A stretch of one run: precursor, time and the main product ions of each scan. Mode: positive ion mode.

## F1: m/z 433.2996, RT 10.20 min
180.9811 | 16
194.9960 | 21
197.0116 | 100
198.0116 | 20
198.9928 | 48
210.9914 | 18
213.0066 | 95
214.0084 | 24
214.9858 | 54
217.0000 | 33
229.0007 | 97
231.0164 | 31
232.9973 | 55
247.0114 | 90
248.0111 | 21
267.0903 | 24
281.1060 | 16
433.3008 | 31

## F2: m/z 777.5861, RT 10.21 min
133.0886 | 1
263.2350 | 1
307.2654 | 2
435.3104 | 1
453.3170 | 1
463.3062 | 1
477.3070 | 1
479.3334 | 6
480.3367 | 2
481.3451 | 1
497.3447 | 6
498.3532 | 1
733.5643 | 1
774.5408 | 1
775.0026 | 1
775.0392 | 1
775.5721 | 11
777.5861 | 100

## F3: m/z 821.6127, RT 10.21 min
109.1015 | 1
263.2333 | 1
307.2643 | 3
308.2705 | 1
309.2773 | 1
521.3038 | 1
521.3353 | 1
523.3627 | 4
524.3667 | 1
525.3592 | 1
541.3687 | 2
542.3752 | 1
777.5766 | 1
805.5816 | 1
818.5773 | 2
819.5880 | 11
821.6114 | 100

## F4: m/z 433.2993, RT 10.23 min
194.9962 | 25
197.0121 | 83
198.0113 | 20
198.9902 | 44
210.9902 | 17
213.0062 | 85
214.0076 | 16
214.9872 | 52
217.0018 | 25
229.0019 | 100
231.0159 | 37
232.9952 | 66
247.0122 | 84
249.0086 | 15
267.0892 | 36
281.1058 | 16
283.0834 | 16
433.2984 | 29

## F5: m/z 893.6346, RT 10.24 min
133.0863 | 1
263.2305 | 1
295.2241 | 1
307.2636 | 5
308.2678 | 3
309.2812 | 1
321.2444 | 1
595.3795 | 2
596.3882 | 1
845.6057 | 1
889.6182 | 1
890.6033 | 2
891.6188 | 13
893.6326 | 100

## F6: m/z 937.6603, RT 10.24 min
87.0453 | 1
133.0850 | 1
195.1282 | 1
263.2398 | 1
307.2642 | 6
308.2665 | 4
309.2652 | 1
639.4105 | 1
640.4132 | 1
933.6453 | 2
933.7093 | 1
934.6670 | 2
935.6453 | 10
937.6595 | 100

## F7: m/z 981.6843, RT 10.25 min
133.0846 | 1
177.1094 | 1
263.2359 | 1
307.2636 | 8
308.2657 | 4
309.2694 | 1
321.2434 | 1
683.4366 | 1
977.6717 | 2
978.6621 | 2
979.6723 | 8
980.1385 | 1
981.6855 | 100

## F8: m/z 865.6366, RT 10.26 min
283.1743 | 1
284.1791 | 1
307.2646 | 4
308.2653 | 1
565.3323 | 1
566.3416 | 1
567.3874 | 2
585.3934 | 1
849.6134 | 1
850.6111 | 1
861.5868 | 1
862.5706 | 1
863.5905 | 20
865.6378 | 100

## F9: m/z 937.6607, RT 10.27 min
133.0853 | 1
307.2645 | 5
308.2656 | 2
309.2758 | 1
639.4088 | 2
640.4095 | 1
933.5965 | 1
933.6459 | 1
934.6375 | 1
935.6467 | 8
937.6591 | 100

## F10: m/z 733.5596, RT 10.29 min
307.2624 | 1
349.3462 | 3
366.3734 | 7
367.3769 | 2
409.2900 | 1
435.3084 | 9
436.3159 | 3
437.3091 | 1
453.3182 | 14
454.3206 | 4
455.3319 | 1
715.5068 | 1
717.5323 | 1
730.4697 | 1
730.5121 | 1
731.0082 | 1
731.5476 | 8
733.5594 | 100

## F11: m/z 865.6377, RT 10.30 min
245.2258 | 1
307.2638 | 6
308.2642 | 1
309.2773 | 1
523.3605 | 1
565.3397 | 3
566.3358 | 1
567.3847 | 3
568.3854 | 1
749.4700 | 1
849.6051 | 2
850.6069 | 1
861.6102 | 1
862.6019 | 2
863.4675 | 1
863.5906 | 34
865.6371 | 100

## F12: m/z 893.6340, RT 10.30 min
133.0854 | 1
307.2639 | 4
308.2661 | 2
595.3821 | 3
596.3868 | 1
890.6163 | 1
891.6189 | 9
893.6330 | 100

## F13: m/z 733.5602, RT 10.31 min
165.1260 | 1
307.2622 | 1
321.2403 | 1
366.3699 | 1
409.2932 | 1
433.2924 | 1
435.3080 | 11
436.3116 | 3
437.3190 | 1
453.3192 | 18
454.3222 | 5
455.3244 | 1
717.5321 | 1
730.5051 | 1
730.5480 | 1
731.5447 | 8
733.5588 | 100

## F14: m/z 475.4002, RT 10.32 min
121.0150 | 4
137.0078 | 12
139.0233 | 6
153.0031 | 25
154.0011 | 3
155.0194 | 35
156.0167 | 5
171.0137 | 100
172.0165 | 13
173.0128 | 8
189.0244 | 4
190.0230 | 2
223.1186 | 13
224.1217 | 3
239.1124 | 7
391.3055 | 7
392.3097 | 4
475.4019 | 11

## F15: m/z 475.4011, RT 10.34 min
121.0145 | 6
137.0080 | 13
139.0246 | 4
153.0036 | 21
154.0030 | 3
155.0194 | 39
156.0190 | 5
156.9967 | 3
171.0137 | 100
172.0128 | 14
173.0117 | 7
189.0265 | 4
223.1179 | 12
224.1200 | 3
239.1115 | 11
391.3044 | 11
392.3051 | 3
475.4005 | 14

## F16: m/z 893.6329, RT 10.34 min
307.2634 | 3
308.2685 | 2
595.3801 | 3
596.3846 | 1
890.6038 | 1
891.6179 | 10
893.6323 | 100

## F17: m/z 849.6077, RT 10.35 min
307.2626 | 2
308.2676 | 1
551.3568 | 6
552.3592 | 2
807.9981 | 1
846.5814 | 1
847.5908 | 9
849.6067 | 100

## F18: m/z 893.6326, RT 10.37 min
307.2635 | 2
308.2668 | 2
595.3812 | 4
596.3856 | 2
891.6171 | 8
893.6329 | 100

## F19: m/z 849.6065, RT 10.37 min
307.2626 | 2
308.2658 | 1
453.3232 | 1
551.3563 | 6
552.3617 | 2
808.0045 | 1
846.5931 | 1
847.5927 | 8
849.6070 | 100

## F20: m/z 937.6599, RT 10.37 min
307.2642 | 4
308.2652 | 3
309.2753 | 1
639.4075 | 2
640.4139 | 1
935.6445 | 7
937.6587 | 100

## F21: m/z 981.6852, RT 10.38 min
133.0867 | 1
307.2631 | 6
308.2694 | 4
309.2722 | 1
683.4354 | 1
684.4402 | 1
977.7285 | 1
978.6484 | 1
978.7267 | 1
979.6696 | 6
981.6853 | 100

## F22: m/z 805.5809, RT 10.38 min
307.2625 | 2
308.2662 | 1
507.3299 | 14
508.3326 | 3
509.3359 | 1
802.5713 | 1
803.5637 | 13
805.5798 | 100

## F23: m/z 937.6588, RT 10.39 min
307.2629 | 4
308.2661 | 3
309.2701 | 1
639.4093 | 3
640.4109 | 1
935.6455 | 6
937.6589 | 100

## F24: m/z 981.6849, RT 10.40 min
133.0879 | 1
307.2624 | 5
308.2670 | 4
309.2700 | 1
683.4361 | 2
977.7300 | 1
979.6697 | 8
981.6851 | 100

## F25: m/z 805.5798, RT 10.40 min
307.2650 | 2
308.2656 | 1
309.2772 | 1
409.2903 | 1
507.3313 | 13
508.3348 | 4
509.3292 | 1
802.5499 | 1
803.5647 | 12
805.5803 | 100

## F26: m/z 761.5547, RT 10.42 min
245.2272 | 1
279.2288 | 1
307.2651 | 3
308.2669 | 1
319.2248 | 1
321.2456 | 1
409.2919 | 1
463.2092 | 1
463.3041 | 21
464.3065 | 5
465.3102 | 2
481.3141 | 1
715.5432 | 2
716.5472 | 1
758.5449 | 3
759.4429 | 1
759.5416 | 17
761.5541 | 100

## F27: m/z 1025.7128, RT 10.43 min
177.1126 | 1
263.2410 | 1
295.2327 | 1
307.2632 | 9
308.2674 | 5
309.2671 | 2
497.3533 | 1
1021.6511 | 1
1021.7432 | 1
1022.6516 | 1
1022.7672 | 1
1023.7015 | 6
1025.7118 | 100

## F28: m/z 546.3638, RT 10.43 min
298.3448 | 9
307.2645 | 8
497.3517 | 10
498.3451 | 6
541.3726 | 13
542.3670 | 5
543.3963 | 5
543.4460 | 9
546.3655 | 100

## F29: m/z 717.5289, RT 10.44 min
133.0903 | 1
135.1171 | 1
161.1354 | 1
307.2631 | 4
309.2790 | 2
319.2247 | 3
321.2405 | 5
365.2623 | 1
419.2794 | 20
420.2819 | 5
421.2812 | 1
671.4762 | 1
671.5231 | 1
714.5052 | 4
715.5114 | 28
717.5281 | 100

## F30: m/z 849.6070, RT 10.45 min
307.2638 | 1
308.2661 | 1
551.3565 | 8
552.3600 | 3
847.5903 | 9
849.6070 | 100

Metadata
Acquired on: maXis
Preparation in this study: Standard ethanol extraction; C18 reversed-phase UHPLC, Bruker maXis Impact QTOF, positive polarity LC-MS/MS.
Method: C18 RP-UHPLC, positive polarity, maXis Impact
Run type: standard
Material: standard mix
Project: GFOP - Food - Plate18 fermentedLQ
Accession: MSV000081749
